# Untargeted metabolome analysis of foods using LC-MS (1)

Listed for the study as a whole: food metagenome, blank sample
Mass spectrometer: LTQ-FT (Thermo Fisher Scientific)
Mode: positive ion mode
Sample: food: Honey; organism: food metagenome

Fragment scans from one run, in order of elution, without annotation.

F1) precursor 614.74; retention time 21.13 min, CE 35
304.301 | 7,
362.378 | 4,
443.320 | 100,
452.174 | 7,
453.437 | 5,
482.150 | 12,
502.103 | 5,
512.249 | 7,
516.297 | 4,
526.265 | 8,
553.104 | 7,
581.901 | 14,
596.302 | 22,
597.376 | 10

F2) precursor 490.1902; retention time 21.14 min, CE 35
310.215 | 10,
454.134 | 6,
472.197 | 100

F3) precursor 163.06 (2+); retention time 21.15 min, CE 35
84.910 | 4,
96.990 | 4,
114.867 | 6,
116.957 | 86,
126.966 | 10,
134.886 | 16,
144.896 | 100

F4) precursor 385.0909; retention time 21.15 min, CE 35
259.000 | 14,
264.979 | 8,
277.002 | 45,
294.874 | 81,
307.006 | 7,
325.049 | 71,
337.026 | 7,
348.990 | 44,
367.079 | 100

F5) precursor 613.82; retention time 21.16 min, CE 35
271.785 | 28,
306.254 | 16,
321.931 | 8,
322.907 | 14,
327.262 | 12,
352.141 | 22,
420.497 | 35,
425.225 | 10,
443.314 | 65,
451.034 | 37,
452.340 | 17,
467.082 | 9,
485.051 | 8,
493.498 | 24,
498.195 | 12,
499.710 | 14,
501.156 | 10,
551.241 | 19,
556.873 | 43,
559.350 | 16,
577.165 | 42,
595.174 | 100

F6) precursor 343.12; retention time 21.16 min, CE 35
157.040 | 3,
163.004 | 4,
181.072 | 9,
192.985 | 5,
199.093 | 9,
200.893 | 4,
217.055 | 7,
228.755 | 4,
246.770 | 4,
252.997 | 7,
258.826 | 6,
271.176 | 15,
288.973 | 22,
289.902 | 5,
301.308 | 4,
307.020 | 25,
307.952 | 5,
315.329 | 5,
324.983 | 100,
325.957 | 11

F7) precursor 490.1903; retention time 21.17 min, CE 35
310.168 | 14,
328.218 | 3,
454.223 | 3,
472.193 | 100

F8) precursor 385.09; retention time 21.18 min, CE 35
259.050 | 8,
264.987 | 4,
276.992 | 38,
289.036 | 3,
294.865 | 93,
306.955 | 9,
324.943 | 54,
336.853 | 6,
349.025 | 44,
366.989 | 100

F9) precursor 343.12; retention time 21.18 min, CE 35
163.035 | 5,
178.927 | 8,
180.904 | 6,
199.125 | 9,
217.066 | 6,
225.063 | 3,
226.221 | 3,
228.856 | 4,
234.897 | 4,
243.007 | 4,
253.135 | 13,
258.985 | 6,
271.137 | 15,
289.133 | 28,
289.852 | 5,
295.075 | 9,
297.229 | 4,
307.124 | 21,
325.047 | 100,
326.054 | 17,
334.278 | 8

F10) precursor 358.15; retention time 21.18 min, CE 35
340.170 | 100

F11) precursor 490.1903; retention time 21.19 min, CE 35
310.276 | 6,
311.261 | 9,
329.213 | 3,
455.204 | 5,
472.185 | 35,
473.211 | 100

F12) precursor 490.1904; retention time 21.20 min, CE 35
310.227 | 13,
472.192 | 100

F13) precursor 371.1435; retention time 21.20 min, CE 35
192.105 | 4,
209.150 | 27,
281.064 | 11,
335.091 | 9,
336.086 | 4,
353.071 | 100

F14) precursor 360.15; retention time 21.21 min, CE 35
162.840 | 8,
180.004 | 4,
258.935 | 5,
269.917 | 5,
288.973 | 7,
306.875 | 7,
324.877 | 100,
332.235 | 5,
342.178 | 28,
343.128 | 4

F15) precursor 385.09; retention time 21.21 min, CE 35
258.848 | 8,
265.068 | 4,
277.093 | 25,
294.973 | 59,
306.854 | 7,
325.012 | 54,
330.924 | 4,
336.934 | 7,
348.970 | 31,
366.940 | 100

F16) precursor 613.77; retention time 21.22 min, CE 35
334.244 | 14,
355.026 | 14,
362.208 | 8,
390.206 | 5,
432.963 | 33,
437.368 | 8,
442.223 | 5,
443.373 | 13,
451.441 | 6,
469.062 | 9,
484.329 | 7,
514.800 | 6,
517.464 | 5,
523.116 | 9,
524.022 | 6,
533.310 | 6,
542.190 | 21,
553.020 | 5,
578.317 | 11,
595.219 | 100,
596.221 | 63,
599.523 | 14

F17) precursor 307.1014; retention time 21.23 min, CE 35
117.046 | 3,
126.988 | 3,
144.944 | 15,
162.973 | 5,
181.047 | 3,
199.064 | 4,
211.005 | 6,
219.023 | 4,
225.037 | 3,
229.042 | 4,
240.949 | 15,
242.944 | 12,
247.017 | 9,
253.049 | 13,
260.299 | 6,
261.147 | 23,
271.081 | 33,
278.957 | 7,
289.021 | 100,
298.269 | 3

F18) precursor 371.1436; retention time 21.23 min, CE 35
192.072 | 4,
209.158 | 35,
251.074 | 4,
280.092 | 8,
281.059 | 11,
335.110 | 6,
335.962 | 5,
353.067 | 100,
354.105 | 5

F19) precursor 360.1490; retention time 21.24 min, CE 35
162.936 | 5,
198.058 | 3,
258.808 | 5,
289.042 | 5,
324.313 | 8,
325.040 | 100,
332.244 | 7,
342.094 | 29,
343.030 | 6

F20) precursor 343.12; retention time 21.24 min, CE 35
127.005 | 4,
181.130 | 6,
199.013 | 12,
217.122 | 8,
229.006 | 6,
253.088 | 8,
259.108 | 14,
271.016 | 16,
277.010 | 4,
289.132 | 18,
290.008 | 9,
295.206 | 5,
307.079 | 18,
325.016 | 100,
325.952 | 18

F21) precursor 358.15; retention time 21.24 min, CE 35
340.171 | 100

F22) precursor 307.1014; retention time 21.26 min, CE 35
127.006 | 4,
144.965 | 9,
162.922 | 5,
168.943 | 4,
181.084 | 6,
199.101 | 4,
211.090 | 6,
216.912 | 3,
223.085 | 3,
228.889 | 5,
241.036 | 10,
243.127 | 6,
253.021 | 7,
258.933 | 3,
261.137 | 14,
271.087 | 33,
278.950 | 5,
288.984 | 100,
298.355 | 4

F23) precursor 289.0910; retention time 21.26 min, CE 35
127.007 | 26,
144.939 | 11,
162.813 | 4,
168.983 | 7,
181.099 | 3,
192.989 | 5,
198.924 | 9,
208.093 | 4,
211.110 | 5,
222.952 | 9,
225.084 | 7,
228.970 | 8,
234.985 | 5,
243.037 | 14,
253.063 | 35,
261.146 | 5,
271.015 | 100,
279.977 | 23

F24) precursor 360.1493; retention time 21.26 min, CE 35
163.009 | 5,
179.942 | 4,
198.008 | 3,
288.889 | 11,
324.339 | 15,
325.007 | 100,
332.283 | 8,
342.108 | 36,
343.112 | 6

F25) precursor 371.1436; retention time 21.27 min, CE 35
192.081 | 5,
209.083 | 28,
280.114 | 3,
281.116 | 15,
335.106 | 8,
336.134 | 5,
353.056 | 100

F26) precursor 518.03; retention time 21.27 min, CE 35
215.991 | 3,
338.096 | 82,
355.352 | 11,
356.355 | 4,
358.146 | 11,
375.982 | 100,
429.400 | 4,
452.463 | 5,
461.996 | 8,
464.362 | 8,
469.990 | 10,
481.088 | 9,
499.306 | 55,
500.068 | 74,
509.559 | 11

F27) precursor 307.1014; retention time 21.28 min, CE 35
127.005 | 6,
144.906 | 12,
162.885 | 7,
181.076 | 4,
199.063 | 3,
211.008 | 5,
222.977 | 5,
225.081 | 3,
228.976 | 6,
241.105 | 7,
242.975 | 5,
247.142 | 5,
253.132 | 7,
258.914 | 4,
261.112 | 15,
270.974 | 28,
279.036 | 9,
288.972 | 100

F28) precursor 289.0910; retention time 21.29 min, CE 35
127.002 | 34,
144.956 | 9,
162.845 | 8,
168.983 | 10,
174.967 | 4,
180.992 | 5,
198.975 | 14,
199.772 | 4,
208.049 | 5,
210.925 | 11,
216.838 | 5,
223.046 | 10,
229.037 | 6,
241.031 | 7,
243.106 | 14,
244.297 | 4,
247.196 | 4,
253.055 | 36,
259.041 | 4,
261.240 | 6,
271.100 | 100,
279.989 | 34

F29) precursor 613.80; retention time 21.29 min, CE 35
271.302 | 33,
339.175 | 18,
360.260 | 23,
397.697 | 71,
432.359 | 19,
443.197 | 46,
469.406 | 13,
484.483 | 19,
492.828 | 15,
523.314 | 51,
529.444 | 23,
536.227 | 26,
553.991 | 17,
558.756 | 15,
565.905 | 11,
579.133 | 20,
595.227 | 81,
596.372 | 100

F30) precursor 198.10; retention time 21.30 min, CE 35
162.820 | 16,
179.944 | 100,
181.034 | 3
